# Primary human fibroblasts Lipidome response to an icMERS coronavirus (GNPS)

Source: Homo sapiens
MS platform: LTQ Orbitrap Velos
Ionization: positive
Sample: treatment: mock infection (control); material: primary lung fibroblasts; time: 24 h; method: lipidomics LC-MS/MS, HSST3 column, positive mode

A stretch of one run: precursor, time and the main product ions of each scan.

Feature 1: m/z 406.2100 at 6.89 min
304.178 <999>
388.331 <384>
389.253 <231>
378.415 <149>
360.266 <76>
304.800 <73>
387.322 <61>
322.294 <58>
361.255 <45>

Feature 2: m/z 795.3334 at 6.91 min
777.595 <999>
763.500 <635>
759.282 <491>
409.336 <348>
778.631 <348>
721.547 <347>
683.536 <341>
735.543 <307>
659.437 <269>
679.509 <215>
733.684 <211>
605.344 <200>
749.406 <196>
609.428 <193>
527.265 <193>
595.336 <190>
663.675 <186>
581.459 <178>

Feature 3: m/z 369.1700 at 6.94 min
105.077 <999>
351.253 <410>
309.187 <264>
249.092 <263>
233.064 <142>
337.238 <140>
295.194 <133>
263.099 <118>
350.361 <100>
277.250 <85>
293.193 <62>
237.139 <61>
197.105 <58>
185.148 <54>
323.327 <51>
352.194 <48>
281.204 <46>
119.061 <45>

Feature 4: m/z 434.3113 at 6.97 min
389.263 <999>
376.313 <839>
417.307 <717>
416.309 <514>
388.235 <275>
392.381 <233>
292.276 <132>
371.386 <110>
402.342 <93>
415.369 <92>
399.393 <71>
332.250 <60>
374.308 <59>
375.393 <59>
398.460 <51>
390.480 <50>
283.189 <48>
350.349 <47>

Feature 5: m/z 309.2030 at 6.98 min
291.246 <999>
277.142 <921>
233.281 <142>
195.139 <120>
253.222 <101>
251.286 <99>
239.186 <90>
249.226 <88>
123.011 <82>
277.818 <82>
263.303 <76>
292.229 <74>
221.205 <66>
267.299 <56>
193.217 <50>
207.185 <46>
223.207 <45>
211.207 <45>

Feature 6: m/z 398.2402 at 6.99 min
380.243 <999>
381.235 <407>
379.303 <156>
366.283 <131>
338.302 <130>
363.276 <109>
337.350 <95>
352.336 <79>
353.273 <73>
340.220 <73>
297.247 <67>
362.191 <63>
265.219 <52>
326.319 <49>
324.278 <45>
339.226 <44>
323.271 <43>
296.219 <40>

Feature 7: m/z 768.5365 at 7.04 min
750.747 <999>
751.569 <716>
393.404 <503>
733.463 <256>
736.601 <219>
715.554 <211>
687.578 <210>
535.486 <160>
752.352 <155>
708.291 <143>
362.264 <142>
627.674 <141>
698.660 <139>
670.576 <124>
734.448 <111>
485.290 <110>
673.517 <109>
737.511 <108>

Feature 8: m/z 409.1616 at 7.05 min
391.334 <999>
308.258 <731>
390.318 <487>
309.253 <330>
392.375 <288>
349.296 <253>
377.290 <208>
292.244 <178>
351.233 <171>
363.356 <140>
335.305 <132>
293.234 <114>
364.340 <99>
350.407 <89>
373.391 <71>
306.238 <66>
305.324 <66>
277.275 <64>

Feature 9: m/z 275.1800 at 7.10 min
219.102 <999>
257.165 <580>
247.168 <196>
149.042 <144>
229.146 <127>
233.145 <122>
215.104 <115>
258.120 <104>
217.157 <104>
153.078 <69>
218.130 <67>
239.206 <65>
243.138 <65>
231.136 <60>
201.150 <45>
191.174 <42>
137.127 <40>
203.179 <36>

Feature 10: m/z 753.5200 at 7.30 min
377.261 <999>
378.265 <687>
376.260 <609>
700.583 <66>
427.896 <60>
371.886 <59>
490.529 <59>
138.081 <58>
91.999 <55>
381.072 <53>
651.538 <53>
338.961 <53>
332.677 <48>
617.728 <47>

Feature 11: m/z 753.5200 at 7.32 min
377.289 <999>
376.284 <606>
378.288 <579>

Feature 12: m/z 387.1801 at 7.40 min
105.087 <999>
281.183 <696>
263.132 <241>
127.006 <178>
265.130 <143>
233.091 <78>
119.045 <73>
369.238 <62>
245.115 <56>
145.039 <53>
97.069 <35>
137.059 <33>

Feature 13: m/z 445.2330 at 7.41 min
429.149 <999>
428.520 <368>
427.321 <265>
413.312 <112>
368.382 <106>
385.292 <86>
409.409 <77>
341.094 <74>
410.429 <55>
339.370 <54>
371.227 <47>
323.110 <46>
401.276 <45>
343.364 <40>
255.182 <37>
181.200 <37>
376.422 <36>
292.179 <36>

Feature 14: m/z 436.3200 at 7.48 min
377.262 <999>
376.257 <151>
302.173 <56>
378.269 <54>
123.116 <48>
102.091 <38>
98.984 <38>
266.880 <32>
291.187 <31>

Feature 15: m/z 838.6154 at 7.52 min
653.640 <999>
757.718 <118>
838.622 <109>
821.722 <56>
803.049 <42>
652.317 <42>
756.730 <39>
750.994 <34>
654.480 <33>
820.655 <32>

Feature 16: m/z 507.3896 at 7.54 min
132.059 <999>
376.254 <722>
489.296 <371>
498.683 <154>
490.305 <133>
449.361 <106>
475.233 <104>
395.274 <102>
447.312 <83>
377.226 <47>
433.266 <46>
420.513 <45>
456.412 <43>
463.341 <37>
402.441 <31>

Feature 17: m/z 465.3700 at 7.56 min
377.252 <999>
378.280 <934>
376.299 <768>
447.256 <586>
405.279 <227>
407.267 <131>
433.243 <124>
456.349 <101>
419.306 <99>
353.304 <97>
352.351 <85>
435.384 <73>
349.248 <70>
420.421 <69>
391.310 <66>
261.192 <63>
409.218 <59>
279.090 <55>

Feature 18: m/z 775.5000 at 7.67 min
399.244 <999>
398.241 <591>
400.247 <579>
171.138 <137>
172.141 <46>

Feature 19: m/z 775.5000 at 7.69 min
399.325 <999>
400.297 <593>
398.340 <569>
758.595 <91>
400.903 <34>

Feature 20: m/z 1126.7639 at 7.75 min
1109.745 <999>
927.614 <121>
933.212 <116>
1027.986 <105>
595.511 <105>
507.206 <104>
1065.769 <96>
1073.836 <96>
361.946 <84>
1013.154 <70>
710.426 <58>
419.786 <57>
994.874 <53>
638.738 <52>
325.036 <51>
287.870 <44>
1118.547 <41>
780.240 <40>

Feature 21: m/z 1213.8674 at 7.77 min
1195.685 <999>
927.579 <529>
1006.461 <494>
1197.714 <408>
1197.012 <342>
1144.729 <313>
1172.492 <254>
897.496 <223>
1047.963 <174>
635.465 <173>
1125.139 <160>
915.813 <156>
853.505 <145>
831.150 <136>
1020.965 <135>
1160.682 <130>
251.202 <117>
649.042 <112>

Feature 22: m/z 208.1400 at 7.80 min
208.144 <999>
125.071 <38>
191.118 <8>
151.075 <8>
150.099 <7>
149.096 <6>
190.132 <5>

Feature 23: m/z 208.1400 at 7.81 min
180.139 <999>
190.217 <202>
191.138 <156>
150.129 <58>
163.145 <55>
164.136 <48>
153.166 <45>
148.084 <39>
179.077 <39>
162.155 <34>
176.141 <33>
152.193 <33>

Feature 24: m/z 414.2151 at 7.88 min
397.297 <999>
396.343 <621>
395.432 <186>
379.286 <151>
382.344 <122>
354.264 <93>
378.419 <87>
255.086 <74>
340.366 <68>
282.316 <62>
369.451 <54>
353.338 <50>
381.336 <50>
313.239 <45>
327.167 <45>
269.294 <44>
297.236 <43>
380.348 <42>

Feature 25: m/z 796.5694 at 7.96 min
778.348 <999>
421.339 <939>
778.957 <786>
761.574 <599>
764.547 <522>
399.426 <454>
736.983 <348>
758.818 <340>
668.982 <328>
779.574 <310>
623.260 <263>
420.395 <254>
760.257 <237>
530.009 <230>
688.829 <230>
788.436 <224>
395.763 <222>
611.465 <210>

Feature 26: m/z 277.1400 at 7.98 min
203.080 <999>
259.182 <985>
149.024 <974>
205.085 <428>
247.280 <270>
249.178 <182>
221.109 <181>
177.176 <127>
231.204 <115>
220.137 <108>
245.124 <100>
219.233 <87>
189.082 <82>
241.268 <54>
233.210 <46>

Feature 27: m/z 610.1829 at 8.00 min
355.070 <999>
285.009 <347>
221.084 <256>
299.062 <233>
149.045 <180>
239.095 <179>
281.051 <133>
400.984 <121>
415.036 <95>
418.995 <91>
167.055 <56>
344.976 <52>
266.999 <35>

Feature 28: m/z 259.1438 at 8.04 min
217.121 <999>
203.110 <712>
241.139 <441>
227.268 <193>
226.258 <161>
231.177 <139>
242.176 <135>
201.233 <127>
215.249 <124>
137.108 <98>
149.075 <96>
213.220 <65>
217.892 <63>
175.215 <45>

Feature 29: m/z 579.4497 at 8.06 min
144.036 <999>
519.395 <906>
204.095 <803>
547.362 <340>
203.118 <199>
309.189 <135>
561.368 <130>
562.529 <65>
567.955 <37>
143.146 <34>
144.847 <33>
315.225 <31>

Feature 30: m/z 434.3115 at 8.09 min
376.259 <999>
434.311 <401>
260.147 <67>
314.709 <36>
259.142 <36>
325.093 <33>
237.229 <32>

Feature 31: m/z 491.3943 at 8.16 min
116.095 <999>
376.314 <779>
473.413 <207>
433.375 <121>
482.990 <100>
474.355 <89>
459.372 <83>
431.316 <69>
171.212 <45>
377.324 <41>
456.361 <40>
479.898 <39>
455.256 <33>
403.193 <30>

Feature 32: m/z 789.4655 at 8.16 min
414.206 <999>
432.216 <212>
171.138 <124>
604.535 <117>
789.465 <61>
103.039 <47>
172.141 <43>

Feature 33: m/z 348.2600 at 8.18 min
348.264 <999>
306.181 <306>
292.202 <211>
264.134 <167>
256.263 <32>
222.123 <28>
330.208 <21>
91.054 <21>

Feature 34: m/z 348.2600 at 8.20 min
306.167 <999>
264.105 <435>
292.273 <377>
330.231 <342>
331.284 <208>
213.168 <78>
265.180 <70>
316.236 <52>
320.239 <42>
313.237 <42>
288.261 <33>
230.132 <32>

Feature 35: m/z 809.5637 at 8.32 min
434.226 <999>
433.271 <180>
791.665 <152>
624.701 <84>
432.335 <59>
777.379 <52>
671.358 <45>
774.619 <41>
679.446 <41>
429.385 <38>
669.671 <34>
533.512 <32>
792.735 <32>
711.971 <31>

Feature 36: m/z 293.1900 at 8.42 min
275.223 <999>
209.172 <352>
257.221 <183>
210.154 <151>
247.301 <113>
251.163 <96>
276.161 <84>
237.216 <73>
123.056 <66>
179.164 <63>
235.277 <58>
233.194 <55>
165.151 <55>
149.145 <52>
191.143 <49>
152.973 <47>
219.165 <47>
261.238 <46>

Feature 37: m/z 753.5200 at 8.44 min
377.293 <999>
378.307 <785>
376.299 <765>
721.428 <273>
735.588 <255>
736.534 <209>
695.331 <127>
623.636 <122>
693.459 <122>
650.644 <77>
315.306 <77>
621.611 <66>
379.438 <65>
539.544 <64>
708.490 <62>
679.361 <58>
718.672 <56>
565.610 <54>

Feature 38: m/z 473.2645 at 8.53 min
455.294 <999>
372.248 <791>
425.392 <551>
441.175 <476>
456.281 <425>
283.193 <354>
371.249 <303>
102.054 <269>
413.287 <257>
185.156 <245>
454.330 <245>
373.213 <200>
265.122 <188>
426.405 <187>
184.148 <181>
303.209 <177>
415.271 <172>
437.344 <169>

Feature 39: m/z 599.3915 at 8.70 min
599.390 <999>
102.091 <444>
216.123 <430>
385.269 <115>
298.201 <103>
302.196 <98>
123.117 <65>
416.228 <62>
184.169 <45>
467.348 <37>
128.107 <22>
242.139 <18>
202.107 <17>
166.159 <14>

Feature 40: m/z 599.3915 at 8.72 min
467.417 <999>
216.134 <673>
298.221 <583>
385.303 <500>
416.285 <464>
302.207 <333>
581.563 <115>
538.554 <79>
184.235 <52>
567.549 <51>
424.358 <47>
582.490 <45>
539.485 <37>
159.149 <35>
242.156 <33>
166.093 <30>

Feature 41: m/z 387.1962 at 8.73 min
331.130 <999>
105.070 <331>
175.015 <119>
387.193 <114>
275.068 <91>
231.078 <75>

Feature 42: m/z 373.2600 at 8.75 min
355.274 <999>
317.214 <660>
356.254 <611>
316.254 <133>
359.397 <87>
341.305 <83>
299.349 <81>
313.254 <74>
271.265 <72>
337.396 <66>
290.284 <54>
327.208 <52>
315.282 <48>
329.352 <47>
300.306 <46>
225.164 <42>
303.234 <42>
255.291 <38>

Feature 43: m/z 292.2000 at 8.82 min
274.173 <999>
275.178 <377>
246.187 <262>
209.194 <235>
264.147 <195>
260.263 <179>
251.078 <166>
273.196 <140>
218.170 <138>
190.048 <131>
250.114 <124>
232.099 <108>
236.124 <106>
150.095 <102>
217.181 <82>
234.169 <70>
149.059 <70>
248.222 <66>

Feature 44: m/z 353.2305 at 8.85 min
335.276 <999>
321.248 <231>
307.379 <205>
293.264 <166>
317.347 <148>
295.301 <83>
336.197 <75>
171.072 <71>
269.220 <64>
195.137 <53>
277.312 <53>
265.214 <51>
279.165 <45>
251.156 <45>
237.209 <44>
123.084 <42>
309.233 <41>
209.167 <40>

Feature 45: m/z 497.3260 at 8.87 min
410.267 <999>
479.408 <644>
480.362 <242>
439.377 <208>
437.392 <196>
465.311 <195>
478.442 <111>
379.349 <96>
423.403 <88>
409.307 <88>
309.194 <78>
295.236 <73>
461.386 <62>
365.262 <54>
381.226 <54>
395.331 <50>
383.290 <48>
283.221 <47>

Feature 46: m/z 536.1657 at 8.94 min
299.061 <999>
281.051 <568>
149.045 <521>
415.036 <422>
344.976 <230>
167.055 <156>
359.028 <150>
223.063 <103>
221.084 <94>
341.017 <76>
239.094 <71>
326.965 <50>
225.042 <35>

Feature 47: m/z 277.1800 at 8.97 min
277.177 <999>
149.060 <891>
109.101 <697>
217.158 <321>
259.169 <227>
137.096 <206>
215.143 <166>
189.127 <136>
93.070 <126>
135.080 <121>
221.117 <108>
155.107 <59>
95.086 <51>
201.127 <49>
121.028 <40>
259.205 <31>
165.091 <28>
241.158 <27>

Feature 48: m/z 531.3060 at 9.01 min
513.439 <999>
376.343 <629>
471.367 <419>
499.481 <401>
514.378 <289>
473.385 <251>
387.272 <233>
391.424 <231>
418.435 <188>
430.447 <168>
495.381 <142>
496.524 <117>
485.473 <113>
415.361 <104>
437.422 <100>
399.339 <98>
431.378 <96>
457.392 <95>

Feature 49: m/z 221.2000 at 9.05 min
203.151 <999>
163.149 <111>
193.208 <107>
161.088 <100>
175.149 <99>
165.047 <97>
151.077 <73>
179.155 <72>
180.018 <60>
133.171 <59>
135.130 <54>
177.181 <52>
123.157 <37>
121.133 <36>
137.145 <32>

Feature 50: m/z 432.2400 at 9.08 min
387.193 <999>
331.130 <958>
105.070 <488>
98.984 <311>
348.228 <191>
121.065 <184>
414.271 <117>
133.086 <97>
184.133 <87>
362.025 <81>
204.101 <74>
208.953 <73>
210.949 <58>
177.111 <50>
113.060 <47>
119.049 <43>
344.014 <41>
123.080 <39>

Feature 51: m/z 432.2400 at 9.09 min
387.241 <999>
415.283 <419>
414.225 <235>
320.896 <189>
322.895 <105>
400.264 <43>
397.300 <42>
344.069 <37>
374.292 <31>
348.307 <30>

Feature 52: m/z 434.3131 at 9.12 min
376.259 <999>
115.075 <916>
129.091 <733>
416.290 <657>
350.243 <518>
434.312 <469>
334.727 <176>
284.684 <109>
249.160 <98>
123.117 <59>
98.984 <53>
97.065 <43>
307.205 <38>
256.242 <35>
251.081 <33>
340.254 <32>
397.163 <32>
320.001 <32>

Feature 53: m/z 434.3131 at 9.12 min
417.346 <999>
416.387 <970>
376.363 <451>
434.314 <165>
334.822 <130>
357.294 <68>
389.348 <54>
415.422 <49>
402.342 <42>
384.749 <39>
350.405 <36>
399.340 <31>
322.070 <31>

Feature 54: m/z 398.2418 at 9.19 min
380.287 <999>
381.268 <844>
353.296 <490>
366.359 <287>
379.306 <178>
338.216 <169>
363.295 <151>
324.311 <150>
340.327 <149>
362.382 <135>
335.390 <130>
352.305 <125>
339.240 <114>
323.282 <81>
300.287 <74>
266.327 <62>
271.255 <57>
268.241 <56>

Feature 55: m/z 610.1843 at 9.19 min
355.069 <999>
285.009 <275>
221.084 <255>
299.061 <216>
149.045 <169>
239.094 <169>
281.051 <120>
415.036 <98>
400.984 <94>
418.995 <78>
167.055 <53>
344.976 <46>

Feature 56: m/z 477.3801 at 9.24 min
102.091 <999>
439.383 <450>
390.352 <375>
459.391 <341>
376.343 <332>
460.417 <268>
441.336 <122>
364.332 <101>
445.429 <100>
440.403 <94>
458.531 <74>
419.415 <61>
442.418 <49>
365.330 <47>
417.363 <42>
377.322 <40>
431.437 <40>
403.346 <34>

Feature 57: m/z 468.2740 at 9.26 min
450.353 <999>
451.387 <652>
449.370 <398>
410.355 <352>
408.423 <183>
407.431 <162>
433.366 <139>
436.430 <132>
393.440 <115>
384.474 <115>
235.221 <105>
240.216 <104>
228.046 <103>
424.226 <103>
409.341 <100>
411.331 <98>
337.273 <94>
437.292 <92>

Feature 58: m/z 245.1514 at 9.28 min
227.114 <999>
217.174 <595>
203.222 <537>
187.111 <485>
189.122 <310>
201.197 <266>
175.227 <227>
149.136 <178>
213.190 <167>
161.127 <97>
214.198 <87>
171.204 <79>
135.117 <77>
185.214 <75>
173.115 <74>
199.179 <63>
184.200 <57>
228.179 <47>

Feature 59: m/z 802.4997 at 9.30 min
617.751 <999>
784.722 <993>
785.532 <550>
726.658 <314>
766.695 <314>
433.268 <264>
689.781 <243>
653.470 <237>
749.569 <216>
536.290 <214>
375.273 <176>
541.390 <172>
682.371 <171>
782.996 <170>
794.462 <169>
371.238 <168>
767.834 <167>
770.569 <148>

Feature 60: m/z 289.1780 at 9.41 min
271.271 <999>
259.173 <887>
289.176 <412>
243.202 <261>
261.264 <229>
149.076 <204>
229.223 <172>
233.152 <159>
106.077 <139>
247.291 <132>
272.162 <130>
231.188 <118>
245.249 <105>
257.308 <99>
227.186 <96>
215.238 <95>
167.173 <93>
253.233 <89>
